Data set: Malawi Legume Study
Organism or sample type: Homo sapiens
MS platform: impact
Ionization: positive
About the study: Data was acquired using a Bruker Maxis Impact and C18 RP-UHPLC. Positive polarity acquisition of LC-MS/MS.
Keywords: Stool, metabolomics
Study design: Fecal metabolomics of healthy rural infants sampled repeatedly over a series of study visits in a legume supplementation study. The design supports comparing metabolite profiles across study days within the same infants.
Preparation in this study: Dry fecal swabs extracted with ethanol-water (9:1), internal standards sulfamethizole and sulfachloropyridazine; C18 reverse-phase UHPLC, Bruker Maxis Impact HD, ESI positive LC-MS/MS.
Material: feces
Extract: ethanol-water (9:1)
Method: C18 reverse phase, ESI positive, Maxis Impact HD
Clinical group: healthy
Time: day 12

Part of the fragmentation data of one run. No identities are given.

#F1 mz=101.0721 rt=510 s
top (70-100%) | 101.072
mid (10-30%) | 83.086

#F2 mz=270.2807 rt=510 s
top (70-100%) | 270.280
high (30-70%) | 230.137
mid (10-30%) | 231.131
low (0-10%) | 224.102 212.089 189.111 167.023 148.086 148.067 147.009 137.094 135.001 123.112 80.950

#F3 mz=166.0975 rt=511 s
top (70-100%) | 166.099 124.087
mid (10-30%) | 125.079
low (0-10%) | 148.086 107.061 83.062

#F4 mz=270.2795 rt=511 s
top (70-100%) | 270.280
mid (10-30%) | 230.139
low (0-10%) | 250.092 231.148 231.118 189.111 183.051 169.038 163.106 130.969

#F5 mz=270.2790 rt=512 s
top (70-100%) | 270.280
mid (10-30%) | 230.141 184.890
low (0-10%) | 251.134 231.119 229.119 226.126 212.039 184.049 168.040 149.023 135.007 100.120 85.100

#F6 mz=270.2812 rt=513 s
top (70-100%) | 270.278
mid (10-30%) | 230.137 184.888 172.080 148.091
low (0-10%) | 244.122 229.103 200.048 195.102 181.082 180.034 171.077 149.073 123.080

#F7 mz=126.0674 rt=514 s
top (70-100%) | 126.066
mid (10-30%) | 124.086 117.958 116.969 108.060
low (0-10%) | 121.955 85.049 84.057 84.043

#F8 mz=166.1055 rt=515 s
top (70-100%) | 124.087
mid (10-30%) | 148.090
low (0-10%) | 150.068 149.072 126.075 125.072 123.092 121.079

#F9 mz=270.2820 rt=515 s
top (70-100%) | 230.140
high (30-70%) | 85.100
mid (10-30%) | 264.987 231.133 190.097 185.102 181.080 172.089 168.039 148.088 85.074

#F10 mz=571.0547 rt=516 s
top (70-100%) | 571.057
mid (10-30%) | 247.833 186.126 117.091 81.032
low (0-10%) | 568.565 568.430 545.553 300.287 248.162 233.178 215.169 215.148 167.047

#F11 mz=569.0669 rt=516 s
top (70-100%) | 273.187 175.128 117.089
high (30-70%) | 566.575 528.362 505.336 426.730 331.719 313.188 302.823 284.807 283.282 215.119 169.035

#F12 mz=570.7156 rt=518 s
top (70-100%) | 570.719
mid (10-30%) | 175.133
low (0-10%) | 568.573 545.364 340.725 325.222 282.277 273.188 215.148 186.123 175.071 117.092 87.043 81.030

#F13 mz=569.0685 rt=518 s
top (70-100%) | 81.032
high (30-70%) | 567.242 564.383 522.968 483.876 371.249 300.293 283.278 226.952 186.125 175.133 117.091 99.083 87.984

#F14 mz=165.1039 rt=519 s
top (70-100%) | 124.088
mid (10-30%) | 148.085
low (0-10%) | 149.086 147.092 124.060 122.087 107.060 84.044 83.060

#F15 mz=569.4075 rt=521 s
top (70-100%) | 447.289 158.966 117.093 81.033
high (30-70%) | 567.341 389.247 331.213 302.209 286.829 282.279 244.168 184.895 115.076 99.082

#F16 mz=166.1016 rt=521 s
top (70-100%) | 124.088
mid (10-30%) | 148.087 107.061
low (0-10%) | 149.081 125.091 85.040

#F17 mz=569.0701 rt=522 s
top (70-100%) | 566.557 380.745 310.317 300.280 186.118 117.089
high (30-70%) | 299.312 282.281 273.174 247.835 215.142 184.889 157.104 81.034

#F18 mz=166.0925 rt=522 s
top (70-100%) | 124.086
low (0-10%) | 107.064 84.043

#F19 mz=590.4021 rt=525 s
top (70-100%) | 590.402 587.546
high (30-70%) | 588.554
mid (10-30%) | 412.005 186.126 157.108 117.092
low (0-10%) | 588.380 587.405 456.848 273.699 244.165 226.956 158.024

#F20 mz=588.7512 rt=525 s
top (70-100%) | 244.166
high (30-70%) | 493.254 454.493 399.930 300.143 284.805 249.079 248.168 233.176 184.887 168.043 133.070 99.079 81.038

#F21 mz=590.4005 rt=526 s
top (70-100%) | 590.400 587.550
high (30-70%) | 588.552
mid (10-30%) | 273.191 215.150 186.126 117.092
low (0-10%) | 588.889 310.315 267.178 264.267 244.170 184.890 176.139

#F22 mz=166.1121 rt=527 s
top (70-100%) | 124.087
mid (10-30%) | 125.089 107.061
low (0-10%) | 149.085 148.084 84.042

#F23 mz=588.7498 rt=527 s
top (70-100%) | 267.179
high (30-70%) | 585.354 564.772 380.262 371.247 216.931 215.147 184.889 175.135 157.104 139.048 117.086 99.080 81.032

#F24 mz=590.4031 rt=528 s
top (70-100%) | 590.402 587.549
mid (10-30%) | 588.554 117.091
low (0-10%) | 588.878 587.466 576.574 302.205 247.827 233.178 215.147 186.125 175.131 81.031

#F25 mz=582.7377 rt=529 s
top (70-100%) | 429.285 302.206 263.243 244.165 184.891 117.092 115.080 87.044
high (30-70%) | 580.720 544.581 263.962 248.864 233.150 175.127

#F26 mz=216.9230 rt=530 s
top (70-100%) | 90.977
mid (10-30%) | 215.075 201.039 200.075 190.108 160.115 160.092 135.065

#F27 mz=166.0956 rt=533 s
top (70-100%) | 166.099 124.088
mid (10-30%) | 148.086
low (0-10%) | 125.100 125.085 120.083

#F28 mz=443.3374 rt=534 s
top (70-100%) | 443.336
mid (10-30%) | 441.356 399.237 396.423 304.934 292.161 291.117 263.965 240.909 216.928 215.094 208.949 185.885 163.109

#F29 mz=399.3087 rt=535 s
top (70-100%) | 399.307
mid (10-30%) | 360.197 283.282 101.070 97.102
low (0-10%) | 354.244 233.030 227.957 170.032 169.033 162.112 147.001 107.965 85.023

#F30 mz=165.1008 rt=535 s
top (70-100%) | 124.087
mid (10-30%) | 148.086 83.059
low (0-10%) | 149.077 126.070 125.082 123.091

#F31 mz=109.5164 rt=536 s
top (70-100%) | 97.154 97.013

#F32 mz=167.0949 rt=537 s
top (70-100%) | 124.087
high (30-70%) | 125.087
mid (10-30%) | 167.099 84.043
low (0-10%) | 151.015 149.093 123.091 110.112 107.059 85.976

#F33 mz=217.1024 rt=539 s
top (70-100%) | 217.106
mid (10-30%) | 80.945
low (0-10%) | 201.150 176.131 175.092 171.001 148.931 145.071 140.096 118.063 103.010 90.978 82.939

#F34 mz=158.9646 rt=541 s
top (70-100%) | 90.977

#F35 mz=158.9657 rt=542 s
top (70-100%) | 90.977
mid (10-30%) | 108.985 90.943
low (0-10%) | 158.964 143.078 130.060 100.074 85.035

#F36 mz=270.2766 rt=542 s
top (70-100%) | 270.276
high (30-70%) | 230.140
mid (10-30%) | 211.245 85.099
low (0-10%) | 256.098 254.235 230.985 228.983 225.111 176.109 149.067 144.052 115.020 111.079

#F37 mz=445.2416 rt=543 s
top (70-100%) | 443.335
high (30-70%) | 445.238
mid (10-30%) | 443.233
low (0-10%) | 442.252 389.164 376.936 331.942 287.130 254.054 226.946 184.895 158.983 135.000 123.048

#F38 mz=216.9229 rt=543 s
top (70-100%) | 80.948
high (30-70%) | 215.085 157.022 145.079 123.091 90.980
mid (10-30%) | 201.112 191.109 175.097 164.035 148.981 146.069 108.983 80.928

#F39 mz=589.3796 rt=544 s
top (70-100%) | 587.550
mid (10-30%) | 589.376
low (0-10%) | 587.473

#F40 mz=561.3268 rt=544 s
top (70-100%) | 561.330 559.373
high (30-70%) | 559.512 310.312
mid (10-30%) | 559.465 515.317 311.308 283.289 282.278 226.953 191.104 184.887 158.964 90.979

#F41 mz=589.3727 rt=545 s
top (70-100%) | 587.551
low (0-10%) | 587.468 587.412 200.124

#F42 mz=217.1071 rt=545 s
top (70-100%) | 217.105
mid (10-30%) | 80.947
low (0-10%) | 215.121 199.109 174.102 173.105 159.096 90.979 82.945

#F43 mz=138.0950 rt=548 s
top (70-100%) | 121.010 111.057

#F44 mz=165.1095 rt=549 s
top (70-100%) | 124.087
high (30-70%) | 165.112
mid (10-30%) | 125.076
low (0-10%) | 149.065 148.082 124.003

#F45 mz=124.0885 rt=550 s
top (70-100%) | 124.087
low (0-10%) | 107.060 83.061

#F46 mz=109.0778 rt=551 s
top (70-100%) | 109.077
mid (10-30%) | 108.518 108.081
low (0-10%) | 108.056

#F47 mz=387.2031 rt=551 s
top (70-100%) | 387.203
high (30-70%) | 80.948
mid (10-30%) | 385.293 385.262 385.194 341.190 299.036 191.017 184.886 177.108
low (0-10%) | 320.869 316.951 270.866 183.089

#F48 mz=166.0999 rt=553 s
top (70-100%) | 166.098 124.087
low (0-10%) | 148.087 125.085 120.007 107.061 84.046 83.061 81.043

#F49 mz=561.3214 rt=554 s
top (70-100%) | 561.327
high (30-70%) | 559.518 559.387 90.975
mid (10-30%) | 515.326 342.767 310.315 299.315 295.896 293.913 282.289 226.955 184.887
low (0-10%) | 309.330

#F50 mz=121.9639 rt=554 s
top (70-100%) | 121.966
mid (10-30%) | 98.949

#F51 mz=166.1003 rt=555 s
top (70-100%) | 166.098
high (30-70%) | 124.087
low (0-10%) | 148.086 125.074

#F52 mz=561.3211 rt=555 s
top (70-100%) | 561.325 559.521 559.383
mid (10-30%) | 310.307 299.286 226.948 158.962
low (0-10%) | 559.446 457.300 381.182 282.275 225.813 165.168 120.992

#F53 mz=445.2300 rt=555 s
top (70-100%) | 443.335
mid (10-30%) | 443.218 331.944 226.948 105.006
low (0-10%) | 441.110 401.091 386.237 274.954 273.066 263.965 175.036 170.029 80.948

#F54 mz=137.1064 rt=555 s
top (70-100%) | 137.107
low (0-10%) | 109.074 108.080 96.063 80.949

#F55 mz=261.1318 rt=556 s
top (70-100%) | 261.131
mid (10-30%) | 126.027 90.978
low (0-10%) | 259.182 234.085 195.034 193.081 162.015 158.957 147.015 125.034 100.072 91.983 80.945

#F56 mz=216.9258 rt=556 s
top (70-100%) | 90.976 80.949
high (30-70%) | 215.091 191.138 158.951
mid (10-30%) | 180.987 176.127 173.991 158.066 149.081 124.086 118.062

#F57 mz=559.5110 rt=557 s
top (70-100%) | 557.439 226.957
high (30-70%) | 557.367 557.276 556.394 516.875 515.340 281.811 227.000 216.923 169.003 158.966 146.096 90.977

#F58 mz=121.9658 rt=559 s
top (70-100%) | 121.967
mid (10-30%) | 90.932 83.061

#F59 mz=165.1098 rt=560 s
top (70-100%) | 124.088
high (30-70%) | 165.113
mid (10-30%) | 125.080
low (0-10%) | 123.095 107.061 84.046

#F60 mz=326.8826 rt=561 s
top (70-100%) | 90.976
high (30-70%) | 158.962
mid (10-30%) | 191.014
low (0-10%) | 325.190 325.157 309.238 288.032 281.038 269.147 208.915 190.906 190.017 138.063 123.039

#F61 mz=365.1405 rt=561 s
top (70-100%) | 226.952 158.963
high (30-70%) | 363.283 90.976
mid (10-30%) | 363.157 299.971 294.141 252.868 233.123 226.875 218.925 216.930 184.885 152.004

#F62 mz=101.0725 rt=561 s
top (70-100%) | 101.071
low (0-10%) | 84.093 83.086

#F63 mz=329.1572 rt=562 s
top (70-100%) | 329.158
high (30-70%) | 90.977
mid (10-30%) | 327.101 165.108 158.971 149.064 124.087
low (0-10%) | 327.153 326.304 284.811 280.906 263.889 208.907 207.130

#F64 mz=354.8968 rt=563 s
top (70-100%) | 353.188 90.978
high (30-70%) | 353.226 283.191 280.133 253.104 241.046 230.146 210.157 209.037 168.918 162.997 80.949
mid (10-30%) | 117.062

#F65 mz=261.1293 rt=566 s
top (70-100%) | 261.130
high (30-70%) | 90.977
mid (10-30%) | 206.117 126.029
low (0-10%) | 259.286 259.197 219.102 215.127 202.090 178.117 174.127 152.961 148.014 147.072

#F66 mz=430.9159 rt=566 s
top (70-100%) | 226.951
high (30-70%) | 429.284 428.307
mid (10-30%) | 362.948 158.965 90.976
low (0-10%) | 428.199 387.136 385.207 320.852 294.941 286.115 191.018 99.082

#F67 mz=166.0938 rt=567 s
top (70-100%) | 166.097 124.087
low (0-10%) | 148.089 125.076 107.060

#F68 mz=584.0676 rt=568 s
top (70-100%) | 582.370
high (30-70%) | 584.063 195.972
mid (10-30%) | 331.943 315.995 265.256 263.956 253.920 235.969 206.140 179.126 178.101 120.904 81.033

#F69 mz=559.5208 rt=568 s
top (70-100%) | 559.517
mid (10-30%) | 557.490 557.454 557.324 432.309 420.873 347.197 326.005 226.955
low (0-10%) | 516.402 456.516 370.961 352.897 253.141

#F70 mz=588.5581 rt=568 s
top (70-100%) | 588.558
mid (10-30%) | 586.531 585.461 525.286 499.969 456.861 368.946 266.260 226.963 226.941 191.025 168.111 139.076 123.046

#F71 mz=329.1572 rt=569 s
top (70-100%) | 329.157
mid (10-30%) | 327.195 207.124 191.014 162.908
low (0-10%) | 261.020 197.077 191.140 181.082 166.097 162.995 137.055 124.091 87.977

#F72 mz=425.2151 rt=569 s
top (70-100%) | 425.219 423.225
high (30-70%) | 423.181 358.986 321.140 237.107 233.119 224.119 191.115 190.896 137.061 90.977
mid (10-30%) | 258.999 135.004

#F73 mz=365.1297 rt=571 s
top (70-100%) | 226.952 158.964
mid (10-30%) | 363.287 363.221 281.051 277.168 264.106 258.076 194.088 132.967 117.093 113.134 113.057 90.977

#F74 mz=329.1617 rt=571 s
top (70-100%) | 90.977
high (30-70%) | 158.962
mid (10-30%) | 295.183 280.993 259.960 258.002 255.125 231.139 181.118 181.084 165.111 149.059 105.003 91.982

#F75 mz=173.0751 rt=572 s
top (70-100%) | 173.078
mid (10-30%) | 130.062
low (0-10%) | 87.980 85.077

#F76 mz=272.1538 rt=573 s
top (70-100%) | 272.152
mid (10-30%) | 270.278 232.129 231.151 231.124 230.144 149.072 148.089 135.006
low (0-10%) | 270.012 214.219 150.102 150.055 149.135

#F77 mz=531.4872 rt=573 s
top (70-100%) | 531.489
high (30-70%) | 226.955
mid (10-30%) | 529.332 416.852 362.921 235.961 195.971 184.890 158.971 90.978 90.895
low (0-10%) | 529.391 348.969 148.007

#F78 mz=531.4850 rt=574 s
top (70-100%) | 531.487
high (30-70%) | 226.954
mid (10-30%) | 158.964 90.978
low (0-10%) | 401.296 394.172 323.063 307.118 264.166 263.959 252.976 227.956 190.005 99.049

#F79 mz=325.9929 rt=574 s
top (70-100%) | 158.964 90.977
mid (10-30%) | 190.902
low (0-10%) | 300.242 265.102 256.955 245.890 243.151 201.007 197.070 195.970 162.923 148.010 122.023

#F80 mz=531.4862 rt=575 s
top (70-100%) | 531.485
mid (10-30%) | 226.951 90.977
low (0-10%) | 529.405 529.258 507.903 436.939 325.999 313.997 265.983 230.979 158.961 137.089 105.001

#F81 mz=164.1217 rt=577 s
top (70-100%) | 124.087
mid (10-30%) | 133.082 105.051 83.059
low (0-10%) | 162.122 149.063 137.008 107.061 107.046 98.071 90.975 82.066

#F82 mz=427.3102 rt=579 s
top (70-100%) | 427.304
high (30-70%) | 90.977
mid (10-30%) | 367.241 226.955
low (0-10%) | 425.466 425.225 411.282 235.110 216.917 190.898 184.887 164.835 162.097 158.962

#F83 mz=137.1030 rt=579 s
top (70-100%) | 137.107
low (0-10%) | 135.097 119.050 109.898

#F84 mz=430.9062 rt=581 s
top (70-100%) | 226.951
high (30-70%) | 429.282
mid (10-30%) | 429.318 428.306 90.977
low (0-10%) | 428.210 387.334 385.122 364.968 362.932 275.970 162.994 158.965 157.141

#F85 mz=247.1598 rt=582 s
top (70-100%) | 124.087
mid (10-30%) | 165.121 125.085 83.058
low (0-10%) | 207.115 206.134 190.118 165.099 148.086 124.037 107.059 80.949

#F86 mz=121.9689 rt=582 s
top (70-100%) | 122.098 121.965
mid (10-30%) | 122.073 121.082
low (0-10%) | 122.045 121.131

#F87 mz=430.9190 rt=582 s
top (70-100%) | 226.954
mid (10-30%) | 429.317 429.287 428.307 158.966 90.976
low (0-10%) | 317.883 315.958 226.922 196.073 156.016 153.091 115.075 92.980

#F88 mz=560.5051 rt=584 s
top (70-100%) | 560.499
low (0-10%) | 515.326 510.373 490.786 461.805 323.211 323.050 281.136 239.082 236.990 226.956 225.188 210.183 158.968

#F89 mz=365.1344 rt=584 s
top (70-100%) | 365.135
high (30-70%) | 158.964
mid (10-30%) | 226.955 90.977
low (0-10%) | 363.174 243.107 228.958 227.957 219.103 195.961 195.101 168.047 123.111 123.043

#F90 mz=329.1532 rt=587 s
top (70-100%) | 329.158
mid (10-30%) | 158.968 90.974
low (0-10%) | 306.833 283.150 268.121 261.069 227.990 215.097 207.123 197.084 165.116 125.027 87.978

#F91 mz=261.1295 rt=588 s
top (70-100%) | 261.133
mid (10-30%) | 126.029 90.977
low (0-10%) | 219.134 219.094 202.133 191.015 175.094 162.106 158.961 127.024 125.030
